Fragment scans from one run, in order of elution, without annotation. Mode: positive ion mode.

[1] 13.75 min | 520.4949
{"mz": [264.2609, 265.2636, 282.2710, 252.2608, 283.2772],
 "intensity": [100, 19, 17, 16, 3]}

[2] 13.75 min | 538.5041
{"mz": [264.2616, 265.2640, 282.2708, 252.2610, 283.2750, 520.4933, 256.2560, 253.2645, 266.2700],
 "intensity": [100, 17, 15, 12, 3, 3, 2, 2, 2]}

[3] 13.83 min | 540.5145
{"mz": [264.2589, 265.2615, 282.2679, 284.2843, 252.2592, 522.5038, 266.2725, 256.2535, 523.5072, 283.2719],
 "intensity": [100, 20, 14, 13, 11, 11, 10, 8, 5, 5]}

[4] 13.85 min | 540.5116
{"mz": [264.2573, 265.2607, 282.2662, 522.5008, 284.2816, 266.2709, 252.2569, 256.2528, 523.5032, 302.2911],
 "intensity": [100, 25, 17, 16, 16, 14, 13, 12, 8, 5]}

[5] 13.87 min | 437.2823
{"mz": [112.9953, 169.0187, 109.1017, 215.0883, 319.3115, 349.1719, 417.2292, 114.9989, 325.1955, 133.0939],
 "intensity": [100, 66, 7, 6, 6, 6, 6, 6, 6, 6]}

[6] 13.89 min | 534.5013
{"mz": [264.2567, 282.2679, 252.2575, 520.4800, 236.2286, 199.0482, 256.2498, 265.2644, 283.2686, 197.0760],
 "intensity": [100, 18, 16, 8, 6, 3, 3, 3, 3, 3]}

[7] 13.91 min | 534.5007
{"mz": [264.2576, 282.2671, 252.2589, 123.1074, 520.4817, 502.4774, 236.2274, 256.2518, 531.3605, 97.0964],
 "intensity": [100, 22, 17, 4, 4, 4, 3, 3, 3, 3]}

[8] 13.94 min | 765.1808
{"mz": [765.1810, 373.0851, 301.0471, 427.1891, 223.0583, 285.0671, 353.8398, 356.0641, 359.0034, 447.2922],
 "intensity": [100, 13, 9, 8, 8, 8, 8, 8, 8, 7]}

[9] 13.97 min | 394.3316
{"mz": [394.3349, 174.9809, 304.2236, 170.9863, 246.0678, 308.1469, 125.0676, 123.1133, 149.0143, 140.9945],
 "intensity": [100, 15, 14, 13, 13, 13, 12, 12, 12, 11]}

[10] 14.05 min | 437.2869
{"mz": [169.0211, 112.9949, 435.3034, 255.1643, 95.0821, 351.1719, 130.9958, 154.0717, 135.1112, 252.8738],
 "intensity": [100, 67, 20, 14, 13, 13, 13, 13, 12, 12]}

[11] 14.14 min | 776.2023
{"mz": [355.0576, 356.0586, 359.0168, 299.0482, 429.0735, 281.0376, 300.0545, 371.0894, 445.1067, 284.9983],
 "intensity": [100, 47, 36, 30, 30, 29, 24, 23, 22, 21]}

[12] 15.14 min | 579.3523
{"mz": [579.3553, 549.5439, 171.9123, 317.1753, 389.2139, 172.7943, 327.2369, 328.2422, 339.1045, 175.0330],
 "intensity": [100, 11, 11, 10, 10, 10, 10, 10, 10, 9]}

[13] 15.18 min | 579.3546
{"mz": [579.3591, 242.1871, 211.2397, 254.0468, 170.9652, 158.9703, 207.0485, 224.1308, 577.3456, 327.2288],
 "intensity": [100, 15, 12, 12, 12, 11, 11, 11, 11, 10]}

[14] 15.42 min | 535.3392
{"mz": [535.3402, 184.8945, 162.0565, 286.8518, 158.9689, 161.0231, 264.2796, 533.3749, 245.0969, 490.2740],
 "intensity": [100, 19, 16, 13, 13, 12, 12, 12, 12, 11]}

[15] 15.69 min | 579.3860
{"mz": [579.3868, 203.0796, 158.9709, 176.0747, 226.9665, 184.8948, 148.0207, 184.9894, 345.2227, 373.2642],
 "intensity": [100, 16, 14, 13, 13, 13, 12, 11, 11, 11]}

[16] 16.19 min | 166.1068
{"mz": [124.0933, 125.0947, 107.0655, 124.1188, 148.0939, 136.1163, 103.0587, 94.0698, 100.9607, 150.0835],
 "intensity": [100, 26, 14, 10, 8, 8, 7, 7, 7, 7]}

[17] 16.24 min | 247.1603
{"mz": [124.0838, 148.0830, 165.1086, 107.0577, 125.0859, 149.0865, 189.1093, 166.1118],
 "intensity": [100, 41, 10, 7, 6, 4, 4, 2]}

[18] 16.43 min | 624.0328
{"mz": [622.0286, 540.0047, 477.9878, 558.0164, 393.9692, 475.9917, 413.9756, 455.9862, 415.9706, 624.0329],
 "intensity": [100, 12, 7, 6, 4, 3, 3, 3, 2, 2]}

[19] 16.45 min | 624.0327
{"mz": [622.0289, 540.0046, 477.9876, 558.0156, 393.9686, 475.9923, 455.9855, 624.0311, 331.9533, 541.0056],
 "intensity": [100, 12, 5, 5, 4, 3, 3, 2, 2, 2]}

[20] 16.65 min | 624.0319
{"mz": [622.0286, 540.0051, 477.9881, 558.0156, 475.9925, 393.9693, 455.9849],
 "intensity": [100, 12, 5, 4, 3, 3, 2]}

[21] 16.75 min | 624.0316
{"mz": [622.0283, 540.0040, 477.9877, 558.0150, 393.9688, 475.9919, 455.9852, 415.9702, 624.0314],
 "intensity": [100, 12, 4, 4, 3, 3, 2, 2, 2]}

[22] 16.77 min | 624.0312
{"mz": [622.0283, 540.0042, 477.9868, 558.0146, 393.9679, 475.9912, 455.9855, 413.9733, 624.0322],
 "intensity": [100, 12, 5, 4, 3, 3, 3, 2, 2]}

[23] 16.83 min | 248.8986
{"mz": [115.9588, 133.9675, 113.9654, 187.8842, 203.9370, 150.1103, 210.1260, 124.0872, 117.9596, 195.9438],
 "intensity": [100, 62, 17, 16, 16, 13, 13, 12, 11, 11]}

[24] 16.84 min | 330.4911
{"mz": [190.8707, 226.8928, 208.8819, 172.8609, 246.8616, 264.8705, 218.8658, 200.8699, 254.8883, 202.8705],
 "intensity": [100, 68, 59, 56, 43, 39, 30, 23, 21, 20]}

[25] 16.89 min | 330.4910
{"mz": [190.8715, 226.8926, 208.8832, 172.8608, 202.8697, 264.8746, 282.8807, 246.8616, 253.8871, 236.8759],
 "intensity": [100, 44, 43, 43, 28, 25, 23, 21, 19, 19]}

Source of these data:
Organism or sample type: Homo sapiens
Instrument: maXis
Preparation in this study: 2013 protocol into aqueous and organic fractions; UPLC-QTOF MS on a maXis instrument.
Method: aqueous extract, maXis
Material: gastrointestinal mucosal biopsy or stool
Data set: Human dataset
